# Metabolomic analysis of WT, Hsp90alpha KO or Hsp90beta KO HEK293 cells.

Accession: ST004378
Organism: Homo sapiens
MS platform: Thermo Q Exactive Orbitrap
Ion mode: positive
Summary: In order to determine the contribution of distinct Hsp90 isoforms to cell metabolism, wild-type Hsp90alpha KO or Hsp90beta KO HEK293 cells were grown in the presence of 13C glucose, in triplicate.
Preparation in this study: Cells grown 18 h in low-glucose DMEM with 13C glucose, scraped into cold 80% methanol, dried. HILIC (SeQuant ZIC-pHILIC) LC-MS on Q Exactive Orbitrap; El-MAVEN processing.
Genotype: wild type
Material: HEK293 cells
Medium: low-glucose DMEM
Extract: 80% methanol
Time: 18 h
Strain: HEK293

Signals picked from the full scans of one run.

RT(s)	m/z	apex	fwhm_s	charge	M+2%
632	301.187	8.2e4	7	-	-
632	140.002	6.1e4	14	-	-
632	792.138	6.1e4	12	-	-
632	182.032	5.9e4	15	-	-
632	213.142	5.3e4	14	-	-
632	126.066	5.0e4	26	-	-
632	833.094	2.6e4	8	-	-
634	222.055	2.9e5	30	-	-
634	335.070	2.8e5	5	-	-
634	811.112	2.6e5	17	-	-
634	672.142	2.0e5	12	1	-
634	737.614	2.0e5	14	2	-
634	363.187	1.4e5	13	-	-
634	244.165	1.4e5	20	-	-
634	334.066	1.1e5	6	-	-
634	542.068	1.0e5	10	-	-
634	73.901	1.0e5	13	-	-
634	479.245	9.2e4	13	-	-
634	156.070	9.2e4	17	-	-
634	137.071	8.7e4	26	-	-
634	83.483	7.6e4	10	-	-
634	158.037	7.4e4	27	-	-
634	118.061	7.3e4	14	-	-
634	260.089	6.6e4	17	-	-
634	170.092	6.1e4	23	-	-
634	199.056	6.1e4	13	-	-
634	167.081	6.0e4	19	-	-
634	813.116	5.9e4	11	-	-
634	276.166	2.8e4	8	-	-
635	674.149	2.8e5	13	1	-
635	73.788	2.2e5	14	-	-
635	272.143	1.5e5	18	-	-
635	163.071	1.3e5	13	-	-
635	154.097	9.8e4	23	-	-
635	794.146	8.2e4	10	-	-
635	218.150	7.9e4	11	-	-
635	469.214	5.8e4	6	-	-
635	149.071	5.7e4	21	-	-
635	350.121	5.7e4	20	-	-
635	414.042	3.2e4	7	-	-
635	550.061	2.8e4	10	-	-
636	150.076	3.4e5	14	-	-
636	675.106	3.1e5	12	2	-
636	144.982	1.9e5	41	-	-
636	272.171	1.4e5	17	-	-
636	134.081	9.2e4	20	-	-
636	124.039	8.6e4	17	-	-
636	115.095	8.4e4	33	-	-
636	791.133	7.9e4	14	-	-
636	208.064	7.1e4	5	-	-
636	138.091	6.9e4	23	-	-
636	145.097	6.1e4	14	-	-
636	246.156	5.3e4	11	-	-
637	279.128	1.8e5	23	-	-
637	227.102	1.5e5	13	-	-
637	691.114	1.3e5	17	-	-
637	200.068	1.1e5	15	-	-
637	677.614	1.1e5	12	-	-
637	257.124	1.1e5	14	-	-
637	315.124	8.3e4	7	-	-
637	748.604	8.1e4	11	-	-
637	812.114	8.0e4	14	-	-
637	198.052	7.8e4	6	-	-
637	683.089	7.8e4	10	-	-
637	232.118	6.6e4	13	-	-
637	360.139	6.4e4	11	-	-
637	220.118	5.5e4	12	-	-
637	126.128	4.4e4	10	-	-
637	163.129	3.1e4	12	-	-
637	128.062	2.9e4	7	-	-
638	105.042	2.0e5	30	-	-
638	103.087	1.3e5	21	-	-
638	260.055	8.9e4	11	-	-
638	241.049	8.3e4	21	-	-
638	309.115	8.2e4	10	-	-
638	100.112	7.8e4	11	-	-
638	172.071	7.2e4	10	-	-
638	135.055	6.6e4	14	-	-
638	198.089	6.3e4	14	-	-
638	385.128	6.3e4	23	-	-
638	260.114	6.3e4	7	-	-
638	217.107	5.3e4	15	-	-
638	188.066	4.8e4	11	-	-
638	879.170	2.7e4	7	-	-
639	231.097	2.7e5	24	-	-
639	171.113	2.1e5	30	-	-
639	220.064	1.2e5	15	-	-
639	206.077	9.7e4	26	-	-
639	124.076	6.6e4	8	-	-
639	676.610	5.9e4	5	-	-
639	139.050	5.7e4	17	-	-
641	290.100	3.0e5	14	-	-
641	448.166	2.5e5	11	1	-
641	238.045	2.4e5	14	-	-
641	191.094	1.9e5	13	-	-
641	162.076	1.8e5	34	-	-
641	168.096	1.6e5	25	-	-
641	239.139	1.2e5	24	-	-
641	182.081	1.1e5	27	-	-
641	136.076	1.1e5	40	-	-
